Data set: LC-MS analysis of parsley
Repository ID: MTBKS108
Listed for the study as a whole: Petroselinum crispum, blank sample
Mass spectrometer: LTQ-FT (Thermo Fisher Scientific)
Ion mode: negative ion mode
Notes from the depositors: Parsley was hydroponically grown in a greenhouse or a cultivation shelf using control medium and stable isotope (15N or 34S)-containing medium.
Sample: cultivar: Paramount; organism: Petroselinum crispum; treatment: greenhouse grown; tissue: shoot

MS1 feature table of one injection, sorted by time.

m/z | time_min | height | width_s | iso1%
581.6028 | 9.61 | 2.7e4 | 29 | -
404.9147 | 9.64 | 5.9e4 | 25 | -
613.9155 | 9.68 | 1.9e4 | 48 | -
586.9057 | 9.72 | 2.7e4 | 39 | 58
472.9252 | 9.72 | 2.2e4 | 42 | 48
504.9153 | 9.72 | 2.1e4 | 41 | -
859.8393 | 9.72 | 2.0e4 | 24 | -
990.7962 | 9.72 | 1.9e4 | 35 | -
630.8778 | 9.76 | 8.9e4 | 43 | 52
602.8831 | 9.76 | 5.7e4 | 46 | -
744.8580 | 9.76 | 4.2e4 | 39 | -
614.9003 | 9.76 | 4.2e4 | 35 | 55
746.8559 | 9.76 | 3.6e4 | 35 | 67
745.8588 | 9.76 | 3.3e4 | 37 | -
604.8804 | 9.76 | 3.0e4 | 46 | 48
581.5927 | 9.76 | 2.2e4 | 24 | -
526.2043 | 9.76 | 2.1e4 | 10 | -
860.8376 | 9.76 | 2.0e4 | 31 | -
650.0125 | 9.76 | 1.9e4 | 19 | -
403.9178 | 9.80 | 6.3e4 | 46 | -
989.7984 | 9.80 | 1.9e4 | 31 | -
650.0291 | 9.83 | 2.5e4 | 25 | -
526.2149 | 9.83 | 2.4e4 | 35 | -
732.8407 | 9.83 | 1.9e4 | 39 | 57
480.4618 | 9.83 | 1.9e4 | 30 | -
736.6977 | 9.83 | 1.8e4 | 35 | -
763.8336 | 9.83 | 1.8e4 | 39 | -
875.8167 | 9.86 | 3.2e4 | 37 | 80
603.8841 | 9.86 | 3.0e4 | 43 | -
562.9570 | 9.86 | 1.8e4 | 46 | -
761.8363 | 9.89 | 4.8e4 | 37 | -
526.2318 | 9.92 | 2.9e4 | 11 | -
650.0460 | 9.92 | 2.7e4 | 14 | -
519.8959 | 9.92 | 2.6e4 | 48 | -
1006.7739 | 9.92 | 2.6e4 | 35 | 60
843.1052 | 9.92 | 2.1e4 | 46 | -
1005.7753 | 9.92 | 2.0e4 | 32 | 64
736.7161 | 9.92 | 1.9e4 | 11 | -
818.8261 | 9.92 | 1.9e4 | 19 | 75
517.7208 | 9.92 | 1.9e4 | 46 | -
646.8553 | 9.95 | 8.8e4 | 39 | 43
618.8605 | 9.95 | 8.1e4 | 39 | 41
776.8130 | 9.95 | 7.5e4 | 26 | 50
662.8327 | 9.95 | 7.4e4 | 26 | 30
526.2208 | 9.95 | 2.6e4 | 41 | -
874.8159 | 9.95 | 2.4e4 | 41 | -
876.3165 | 9.95 | 2.0e4 | 30 | 130
760.8356 | 9.98 | 6.8e4 | 41 | -
304.9143 | 9.98 | 6.5e4 | 28 | -
581.6068 | 9.98 | 2.8e4 | 11 | -
906.7713 | 9.98 | 2.5e4 | 19 | 54
614.7460 | 9.98 | 1.9e4 | 46 | -
158.9784 | 9.98 | 1.8e4 | 41 | -
404.9148 | 10.01 | 7.9e4 | 26 | 13
762.8327 | 10.01 | 4.3e4 | 39 | -
792.7908 | 10.01 | 4.2e4 | 21 | 42
678.8108 | 10.01 | 4.0e4 | 17 | 17
434.8724 | 10.01 | 3.4e4 | 21 | -
890.7939 | 10.01 | 3.0e4 | 28 | 83
289.9377 | 10.01 | 2.4e4 | 43 | -
564.8303 | 10.01 | 2.0e4 | 18 | -
634.8382 | 10.04 | 3.2e4 | 26 | 25
272.9593 | 10.15 | 6.1e4 | 10 | -
364.8700 | 10.70 | 2.4e4 | 23 | -
448.8314 | 10.74 | 3.1e4 | 19 | -
700.7151 | 10.78 | 6.8e4 | 19 | 9
784.6762 | 10.78 | 6.8e4 | 17 | 15
1136.4958 | 10.78 | 6.4e4 | 15 | 62
616.7542 | 10.78 | 6.1e4 | 19 | -
868.6379 | 10.78 | 6.1e4 | 17 | 20
758.6691 | 10.78 | 6.0e4 | 12 | -
952.5991 | 10.78 | 5.9e4 | 17 | 25
382.8421 | 10.78 | 5.9e4 | 19 | -
532.7929 | 10.78 | 4.8e4 | 19 | 9
972.5692 | 10.78 | 4.1e4 | 12 | -
1056.5319 | 10.78 | 3.7e4 | 12 | -
793.6622 | 10.78 | 3.4e4 | 12 | 50
1036.5605 | 10.78 | 3.3e4 | 14 | 40
751.6816 | 10.78 | 3.0e4 | 15 | 56
919.6051 | 10.78 | 3.0e4 | 12 | 69
877.6242 | 10.78 | 3.0e4 | 12 | 59
803.6503 | 10.78 | 2.9e4 | 12 | -
835.6430 | 10.78 | 2.9e4 | 12 | 71
618.7520 | 10.78 | 2.9e4 | 19 | -
636.7243 | 10.78 | 2.8e4 | 17 | -
1306.4171 | 10.78 | 2.8e4 | 12 | -
792.6636 | 10.78 | 2.6e4 | 14 | -
1003.5666 | 10.78 | 2.5e4 | 12 | 70
971.5722 | 10.78 | 2.4e4 | 12 | -
887.6118 | 10.78 | 2.4e4 | 17 | -
709.7014 | 10.78 | 2.4e4 | 12 | 50
750.6822 | 10.78 | 2.4e4 | 14 | -
834.6438 | 10.78 | 2.3e4 | 10 | -
1390.3801 | 10.78 | 2.3e4 | 10 | 67
1120.5220 | 10.78 | 2.3e4 | 14 | -
961.5854 | 10.78 | 2.1e4 | 12 | 89
708.7018 | 10.78 | 2.1e4 | 14 | -
876.6248 | 10.78 | 2.0e4 | 12 | -
667.7202 | 10.78 | 1.9e4 | 14 | -
1138.4942 | 10.82 | 8.5e4 | 12 | 22
